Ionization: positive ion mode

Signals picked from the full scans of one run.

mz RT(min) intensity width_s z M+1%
155.009 0.41 7.1e0 4 - -
111.977 0.42 5.1e0 4 - -
139.965 0.45 1.6e1 7 - -
102.095 0.45 1.0e1 8 - -
138.976 0.46 4.1e0 3 - -
163.950 0.47 8.1e0 4 - -
115.965 0.47 4.1e0 6 - -
159.965 0.48 1.2e1 7 - -
111.022 0.49 6.1e0 3 - -
145.932 0.50 2.9e1 9 - -
145.961 0.52 1.3e1 4 - -
135.943 0.52 1.3e1 3 - -
235.878 0.52 2.0e0 3 - -
103.969 0.54 2.0e0 6 - -
143.960 0.55 2.9e1 3 - -
146.938 0.55 6.1e0 6 - -
100.506 0.55 2.0e0 5 - -
102.090 0.57 1.0e1 3 - -
111.972 0.57 6.1e0 4 - -
139.965 0.58 1.7e1 6 - -
182.973 0.58 1.6e1 3 - -
114.973 0.58 1.4e1 3 - -
100.930 0.58 3.0e0 6 - -
102.094 0.59 1.0e1 5 - -
149.950 0.60 6.1e0 4 - -
147.937 0.60 3.0e0 4 - -
304.910 0.60 2.0e0 4 - -
186.960 0.61 3.0e1 7 - -
107.947 0.63 9.8e0 3 - -
128.038 0.63 5.1e0 5 - -
107.970 0.63 2.6e0 3 - -
117.938 0.63 2.4e1 6 - -
156.013 0.63 4.1e0 5 - -
146.166 0.69 1.4e1 5 - -
244.876 0.70 3.7e1 3 - -
152.039 0.70 3.1e1 4 - -
714.790 0.70 1.2e1 3 - -
265.935 0.71 3.4e1 4 - -
612.884 0.71 2.8e1 3 - -
105.007 0.71 2.7e1 5 - -
110.269 0.71 1.7e1 3 - -
107.958 0.71 9.1e0 5 - -
215.917 0.72 3.4e1 3 - -
149.955 0.72 3.3e1 4 - -
443.880 0.72 2.6e1 3 - -
529.862 0.73 2.5e1 3 - -
257.941 0.73 1.5e1 3 - -
286.895 0.74 1.4e1 3 - -
116.034 0.83 2.9e1 2 - -
120.069 0.85 3.7e1 3 - -
483.971 0.85 3.4e1 2 - -
127.043 0.87 1.0e1 4 - -
202.952 0.88 1.9e1 5 - -
120.073 0.89 1.8e1 4 - -
249.040 0.90 3.8e1 3 - -
115.040 0.94 2.8e1 3 - -
189.039 0.94 2.4e1 5 - -
448.169 0.96 3.5e1 4 - -
525.668 0.96 2.8e1 4 - -
370.086 0.96 2.3e1 4 - -
775.143 0.96 3.7e1 6 - -
805.167 0.97 2.8e1 4 - -
337.100 0.97 2.6e1 3 - -
744.093 0.97 1.7e1 2 - -
777.139 0.98 3.0e1 3 - -
161.096 0.99 2.1e1 5 - -
157.017 0.99 1.5e1 4 - -
602.093 0.99 1.0e1 5 - -
433.023 1.00 3.1e1 4 - -
494.008 1.01 1.8e1 6 - -
369.018 1.01 1.1e1 5 - -
440.035 1.01 1.0e1 3 - -
174.897 1.01 7.1e0 6 - -
157.011 1.02 2.5e1 11 - -
230.993 1.03 1.6e1 4 - -
177.955 1.04 9.1e0 4 - -
144.988 1.04 8.1e0 3 - -
393.982 1.05 1.4e1 6 - -
143.035 1.06 1.0e1 4 - -
545.079 1.07 5.1e0 5 - -
177.963 1.07 1.1e1 5 - -
126.976 1.07 4.1e0 4 - -
185.010 1.08 3.1e1 8 - -
285.918 1.08 1.2e1 5 - -
315.932 1.08 1.0e1 6 - -
134.046 1.09 1.3e1 4 - -
102.055 1.09 1.3e1 6 - -
147.076 1.10 1.6e1 13 - -
326.972 1.11 1.3e1 5 - -
364.017 1.11 1.2e1 5 - -
247.048 1.12 2.4e1 4 - -
115.038 1.12 1.1e1 4 - -
275.992 1.12 2.7e1 5 - -
348.067 1.12 2.4e1 6 - -
101.024 1.12 8.1e0 4 - -
494.003 1.12 7.1e0 3 - -
383.928 1.12 3.0e0 6 - -
139.040 1.13 1.8e1 5 - -
319.970 1.13 9.1e0 3 - -
325.055 1.15 2.3e1 4 - -
490.187 1.15 6.6e0 4 - -
185.983 1.15 5.0e0 2 - -
130.053 1.17 2.8e1 4 - -
138.060 1.17 1.0e1 3 - -
217.958 1.17 9.1e0 4 - -
133.059 1.17 8.1e0 4 - -
145.968 1.18 1.4e1 4 - -
115.043 1.18 1.1e1 6 - -
159.984 1.18 6.1e0 3 - -
130.969 1.19 2.1e1 7 - -
143.960 1.19 1.6e1 3 - -
349.970 1.19 1.1e1 5 - -
113.964 1.20 2.4e1 10 - -
185.960 1.20 1.1e1 3 - -
158.962 1.21 2.9e1 4 - -
302.000 1.21 7.1e0 5 - -
113.968 1.23 2.7e1 4 - -
241.972 1.23 1.1e1 2 - -
115.038 1.24 1.6e1 4 - -
152.061 1.25 2.9e1 3 - -
174.080 1.25 9.1e0 3 - -
189.051 1.25 5.1e0 4 - -
139.037 1.26 9.1e0 3 - -
334.988 1.26 6.1e0 6 - -
140.962 1.26 5.2e0 5 - -
145.965 1.27 2.1e1 5 - -
193.935 1.27 1.2e1 3 - -
202.954 1.28 9.1e0 6 - -
467.000 1.28 7.5e0 5 - -
145.052 1.28 4.1e0 4 - -
275.999 1.29 2.0e1 5 - -
345.964 1.29 6.1e0 3 - -
115.041 1.30 1.9e1 6 - -
136.065 1.31 2.7e1 4 - -
365.103 1.31 1.0e1 5 - -
186.016 1.34 7.1e0 5 - -
138.060 1.34 9.1e0 8 - -
275.906 1.35 7.1e0 3 - -
242.990 1.36 3.2e1 6 - -
322.084 1.36 1.8e1 5 - -
143.035 1.36 1.7e1 4 - -
263.023 1.37 2.5e1 4 - -
125.026 1.37 1.3e1 4 - -
129.039 1.37 3.0e0 4 - -
157.014 1.39 1.8e1 8 - -
307.031 1.39 1.1e1 4 - -
322.582 1.40 9.2e0 4 - -
115.968 1.40 6.5e0 5 - -
273.951 1.40 2.0e1 3 - -
303.986 1.40 9.8e0 4 - -
143.966 1.41 2.0e1 4 - -
118.089 1.41 6.2e0 5 - -
433.980 1.42 1.7e1 6 - -
189.046 1.42 1.2e1 9 - -
113.967 1.43 2.6e1 5 - -
104.054 1.43 2.5e1 6 - -
104.058 1.44 1.7e1 6 - -
102.093 1.44 1.1e1 5 - -
373.972 1.45 5.8e0 3 - -
114.970 1.45 1.3e1 3 - -
273.945 1.45 1.0e1 8 - -
185.004 1.46 2.5e1 5 - -
350.968 1.46 6.1e0 3 - -
308.091 1.47 1.7e1 4 - -
148.066 1.48 1.8e1 4 - -
127.040 1.48 5.1e0 5 - -
492.905 1.49 1.8e1 3 - -
433.987 1.50 1.6e1 3 - -
245.943 1.50 1.1e1 6 - -
155.984 1.50 4.5e0 4 - -
406.154 1.51 1.9e1 2 - -
106.049 1.51 6.1e0 3 - -
201.958 1.51 3.3e1 4 - -
335.951 1.51 3.2e1 5 - -
150.051 1.51 3.9e0 2 - -
303.986 1.52 9.1e0 4 - -
588.052 1.52 5.1e0 4 - -
643.177 1.54 1.1e1 3 - -
100.508 1.55 4.1e0 3 - -
241.976 1.56 4.1e0 5 - -
113.964 1.57 3.2e1 7 - -
256.136 1.57 2.2e1 6 - -
114.971 1.57 1.2e1 6 - -
112.961 1.57 8.1e0 5 - -
131.963 1.57 3.3e0 7 - -
242.888 1.58 3.0e0 3 - -
130.051 1.59 3.3e1 7 - -
360.146 1.59 7.1e0 5 - -
115.044 1.61 9.4e0 5 - -
156.965 1.61 6.9e0 3 - -
182.947 1.61 3.0e0 4 - -
152.066 1.62 7.1e0 5 - -
148.054 1.62 5.8e0 4 - -
205.957 1.63 5.1e0 6 - -
186.957 1.64 1.3e1 4 - -
120.067 1.64 5.1e0 2 - -
128.027 1.64 5.1e0 3 - -
258.893 1.64 5.1e0 4 - -
322.590 1.65 1.7e1 3 - -
145.962 1.66 9.8e0 4 - -
324.074 1.66 2.0e0 6 - -
107.960 1.67 6.1e0 3 - -
127.035 1.67 6.1e0 5 - -
183.083 1.67 3.0e0 6 - -
124.047 1.67 2.0e1 7 - -
121.066 1.67 1.7e1 7 - -
292.017 1.68 4.1e0 5 - -
161.983 1.68 4.1e0 5 - -
115.039 1.69 4.1e0 4 - -
149.953 1.70 5.1e0 6 - -
154.967 1.70 5.1e0 5 - -
147.048 1.71 1.1e1 7 - -
270.055 1.71 2.0e0 6 - -
127.039 1.72 6.1e0 7 - -
202.956 1.73 1.0e1 7 - -
515.131 1.73 6.8e0 5 - -
111.010 1.73 6.1e0 5 - -
229.159 1.73 5.1e0 3 - -
195.916 1.73 4.1e0 6 - -
176.982 1.73 2.0e0 4 - -
118.945 1.74 6.1e0 6 - -
644.179 1.75 8.1e0 7 - -
365.110 1.75 3.0e0 2 - -
145.933 1.76 1.8e1 3 - -
323.092 1.76 1.4e1 9 - -
515.786 1.76 2.0e0 6 - -
115.959 1.77 7.1e0 4 - -
143.961 1.78 2.7e1 11 - -
117.937 1.78 1.2e1 7 - -
241.151 1.78 3.0e0 4 - -
568.148 1.79 5.1e0 3 - -
100.934 1.79 2.0e0 4 - -
514.130 1.80 3.0e1 6 1 31
172.060 1.80 5.1e0 4 - -
331.063 1.81 1.2e1 3 - -
102.092 1.81 8.1e0 8 - -
118.940 1.81 6.1e0 4 - -
349.042 1.81 5.1e0 4 - -
291.090 1.81 3.6e0 3 - -
139.052 1.81 3.0e0 3 - -
130.051 1.82 3.5e1 9 - -
185.975 1.83 5.1e0 5 - -
186.963 1.84 2.3e1 5 - -
297.116 1.84 9.1e0 4 - -
158.006 1.84 7.1e0 4 - -
202.957 1.84 7.1e0 8 - -
104.109 1.84 4.1e0 2 - -
116.071 1.84 3.1e0 3 - -
343.997 1.84 1.8e1 4 - -
111.018 1.84 1.1e1 3 - -
111.985 1.84 6.1e0 5 - -
117.933 1.85 9.1e0 5 - -
115.971 1.86 8.1e0 4 - -
104.115 1.86 5.1e0 3 - -
269.565 1.87 8.1e0 3 - -
100.511 1.87 7.1e0 8 - -
145.015 1.87 7.0e0 4 - -
420.167 1.87 4.9e0 4 - -
666.079 1.88 2.9e1 4 - -
308.581 1.89 1.9e1 3 - -
486.117 1.89 1.7e1 5 - -
149.954 1.89 3.0e0 5 - -
182.983 1.90 1.1e1 3 - -
349.008 1.90 5.1e0 3 - -
247.137 1.92 1.2e1 2 - -
111.021 1.92 9.1e0 5 - -
148.065 1.93 6.8e0 3 - -
205.041 1.94 2.5e1 4 - -
130.972 1.94 2.4e1 4 - -
276.977 1.94 6.1e0 3 - -
120.084 1.94 3.0e0 3 - -
452.001 1.94 2.0e0 5 - -
140.959 1.95 6.1e0 4 - -
131.036 1.95 3.0e0 5 - -
636.084 1.95 6.1e0 2 - -
143.046 1.95 4.1e0 3 - -
452.001 1.97 2.0e0 5 - -
298.572 1.98 2.0e0 6 - -
130.967 2.00 3.7e1 23 - -
115.966 2.00 1.0e1 8 - -
139.990 2.00 6.1e0 4 - -
120.076 2.00 3.0e0 4 - -
111.018 2.01 1.8e1 5 - -
130.009 2.01 1.1e1 2 - -
139.967 2.01 1.0e1 7 - -
149.952 2.01 6.1e0 5 - -
156.967 2.02 1.0e1 6 - -
100.513 2.02 8.1e0 7 - -
297.084 2.02 3.0e0 3 - -
116.072 2.03 2.0e1 5 - -
258.155 2.04 1.5e1 4 - -
140.953 2.04 5.1e0 7 - -
303.904 2.05 3.0e0 5 - -
153.129 2.06 3.0e0 4 - -
129.961 2.06 3.0e0 5 - -
241.158 2.08 1.2e1 5 - -
145.956 2.09 1.2e1 5 - -
126.955 2.10 3.0e0 4 - -
147.078 2.10 2.0e0 5 - -
326.181 2.11 5.1e0 2 - -
182.970 2.11 1.3e1 5 - -
139.031 2.11 4.1e0 4 - -
184.064 2.12 2.1e1 3 - -
140.958 2.12 8.1e0 2 - -
155.974 2.13 5.1e0 2 - -
143.960 2.14 1.8e1 4 - -
111.019 2.14 1.7e1 3 - -
158.010 2.14 1.2e1 4 - -
114.969 2.15 1.2e1 10 - -
155.002 2.16 1.3e1 3 - -
241.884 2.16 9.8e0 4 - -
129.962 2.16 4.2e0 6 - -
100.508 2.17 7.1e0 11 - -
478.107 2.18 2.0e1 3 - -
158.002 2.18 1.7e1 6 - -
142.989 2.19 5.1e0 5 - -
193.933 2.19 4.1e0 4 - -
111.023 2.20 1.9e1 6 - -
149.963 2.20 5.1e0 4 - -
166.086 2.20 4.1e0 4 - -
186.962 2.22 3.2e1 13 - -
145.938 2.22 1.4e1 5 - -
568.131 2.22 1.2e1 4 - -
112.017 2.22 7.6e0 9 - -
102.092 2.23 9.1e0 11 - -
115.966 2.25 7.7e0 3 - -
201.003 2.26 4.1e0 4 - -
117.931 2.27 7.0e0 4 - -
141.059 2.31 1.4e1 3 - -
139.985 2.31 8.1e0 6 - -
130.009 2.31 5.4e0 4 - -
111.520 2.31 4.1e0 8 - -
100.513 2.32 9.3e0 4 - -
139.023 2.32 6.1e0 5 - -
325.118 2.32 2.0e0 5 - -
111.022 2.33 2.2e1 4 - -
120.084 2.33 7.1e0 4 - -
140.999 2.35 5.1e0 5 - -
199.987 2.35 5.1e0 6 - -
186.957 2.36 3.7e1 4 - -
554.988 2.37 6.1e0 2 - -
162.027 2.38 6.1e0 3 - -
112.965 2.38 1.2e1 5 - -
163.064 2.38 3.0e0 3 - -
262.858 2.38 3.0e0 3 - -
179.051 2.39 2.0e1 5 - -
187.956 2.41 5.1e0 6 - -
186.959 2.42 3.1e1 5 - -
100.958 2.42 2.3e0 6 - -
114.077 2.42 2.0e0 5 - -
166.090 2.43 8.1e0 6 - -
171.988 2.44 8.0e0 4 - -
110.014 2.44 6.1e0 2 - -
139.966 2.45 8.1e0 4 - -
281.119 2.45 8.1e0 4 - -
179.059 2.45 8.1e0 3 - -
111.020 2.47 2.5e1 9 - -
112.959 2.47 1.0e1 6 - -
130.007 2.48 6.1e0 5 - -
242.903 2.48 2.0e0 5 - -
145.932 2.49 1.6e1 7 - -
114.978 2.49 1.0e1 6 - -
432.245 2.49 3.4e0 5 - -
143.124 2.50 3.0e0 3 - -
219.968 2.51 3.7e1 3 - -
115.963 2.53 9.6e0 3 - -
103.057 2.55 1.6e1 3 - -
107.052 2.55 1.2e1 3 - -
110.021 2.56 8.1e0 7 - -
169.976 2.58 1.1e1 6 - -
178.988 2.59 4.1e0 4 - -
112.968 2.60 1.3e1 6 - -
236.941 2.60 7.1e0 3 - -
117.933 2.61 6.1e0 6 - -
112.012 2.62 1.1e1 4 - -
187.962 2.62 5.6e0 3 - -
362.195 2.63 5.1e0 4 - -
140.943 2.63 2.0e0 5 - -
308.095 2.65 2.3e1 3 - -
158.006 2.65 2.1e1 8 - -
159.969 2.65 1.4e1 3 - -
171.995 2.65 1.0e1 4 - -
320.070 2.65 4.1e0 4 - -
111.985 2.66 1.4e1 10 - -
185.985 2.66 8.0e0 4 - -
185.117 2.66 2.0e0 6 - -
203.141 2.66 3.4e1 2 - -
261.052 2.66 1.2e1 3 - -
236.952 2.66 7.1e0 5 - -
138.974 2.67 3.0e0 4 - -
186.964 2.69 3.4e1 3 - -
100.511 2.69 9.1e0 4 - -
145.928 2.71 1.0e1 10 - -
110.019 2.71 1.0e1 18 - -
111.982 2.72 1.2e1 4 - -
139.989 2.72 7.1e0 4 - -
130.014 2.72 7.1e0 3 - -
112.517 2.72 2.0e0 6 - -
115.967 2.73 1.1e1 9 - -
201.129 2.73 7.1e0 4 - -
